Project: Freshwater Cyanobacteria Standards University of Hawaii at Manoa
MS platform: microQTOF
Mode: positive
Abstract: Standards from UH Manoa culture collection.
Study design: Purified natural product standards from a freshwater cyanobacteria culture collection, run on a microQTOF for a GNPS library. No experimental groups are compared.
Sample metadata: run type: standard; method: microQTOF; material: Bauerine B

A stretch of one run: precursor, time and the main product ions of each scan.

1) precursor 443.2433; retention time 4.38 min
x = { 182.1098, 183.1090, 220.1246, 234.1391, 251.0343, 280.9638, 301.1385, 302.1483, 313.1021, 331.1172, 332.1199, 343.1337, 357.0278, 361.2317, 425.2380, 440.3590, 441.3069, 443.2455 };
intensity = { 5, 5, 6, 7, 5, 8, 11, 10, 11, 33, 7, 7, 5, 5, 20, 5, 9, 100 };

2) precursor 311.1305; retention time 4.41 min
x = { 216.0392, 231.1543, 235.9979, 237.0155, 239.9884, 251.0120, 253.0148, 254.0226, 268.2675, 311.1307 };
intensity = { 24, 19, 35, 12, 25, 39, 76, 15, 25, 100 };

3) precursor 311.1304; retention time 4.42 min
x = { 209.1340, 230.0314, 236.9959, 237.9880, 246.9907, 248.9984, 251.0343, 253.0153, 309.3188 };
intensity = { 38, 8, 27, 22, 13, 32, 40, 100, 52 };

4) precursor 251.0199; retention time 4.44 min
x = { 201.0255, 215.0405, 216.0492, 217.0462, 235.9952, 236.9979, 237.9919, 238.9939, 251.0191 };
intensity = { 3, 7, 14, 2, 100, 13, 45, 3, 85 };

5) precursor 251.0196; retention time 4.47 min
x = { 174.0138, 201.0270, 215.0414, 216.0488, 218.0431, 235.9949, 236.9976, 237.9924, 238.9942, 251.0194 };
intensity = { 3, 4, 7, 17, 2, 100, 10, 44, 3, 90 };

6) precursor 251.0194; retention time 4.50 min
x = { 174.0164, 201.0228, 203.0256, 215.0416, 216.0495, 217.0454, 218.0477, 235.9949, 236.9962, 237.9918, 238.9942, 251.0188 };
intensity = { 2, 5, 2, 7, 15, 2, 4, 100, 12, 55, 3, 88 };

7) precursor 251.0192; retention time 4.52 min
x = { 201.0256, 215.0407, 216.0486, 218.0447, 235.9941, 236.9983, 237.9920, 238.9905, 251.0186 };
intensity = { 5, 8, 12, 2, 100, 11, 54, 3, 96 };

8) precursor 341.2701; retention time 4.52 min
x = { 204.8878, 225.7589, 228.0634, 233.1161, 234.1098, 269.0197, 279.2569, 298.3085, 303.1946, 303.3389, 324.1337, 339.0955, 339.2716, 339.6735, 341.2682 };
intensity = { 10, 5, 6, 7, 8, 7, 9, 6, 6, 4, 8, 8, 2, 3, 100 };

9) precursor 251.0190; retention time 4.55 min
x = { 201.0262, 215.0407, 216.0481, 217.0480, 218.0457, 235.9946, 236.9980, 237.9919, 238.9934, 251.0185 };
intensity = { 6, 8, 13, 3, 3, 100, 12, 48, 3, 89 };

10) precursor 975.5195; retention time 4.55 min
x = { 278.1942, 279.1913, 340.1144, 358.1223, 367.1287, 368.1330, 369.1194, 387.1330, 394.1342, 395.1303, 617.3030, 644.3088, 645.3099, 646.3159, 671.3212, 672.3312, 673.3180, 674.3329 };
intensity = { 78, 16, 84, 13, 100, 26, 51, 17, 18, 11, 11, 26, 15, 29, 100, 57, 62, 28 };

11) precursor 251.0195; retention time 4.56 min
x = { 201.0259, 215.0415, 216.0490, 218.0475, 235.9949, 236.9971, 237.9916, 238.9935, 251.0189 };
intensity = { 5, 6, 13, 3, 100, 12, 45, 3, 86 };

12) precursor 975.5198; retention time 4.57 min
x = { 278.1983, 279.1937, 340.1153, 341.1219, 342.1232, 360.1182, 367.1273, 368.1266, 369.1266, 394.1348, 617.2917, 644.3090, 646.3023, 647.3010, 671.3235, 672.3235, 673.3181, 674.3156 };
intensity = { 34, 16, 45, 10, 18, 8, 58, 9, 11, 14, 8, 34, 14, 11, 100, 52, 37, 18 };
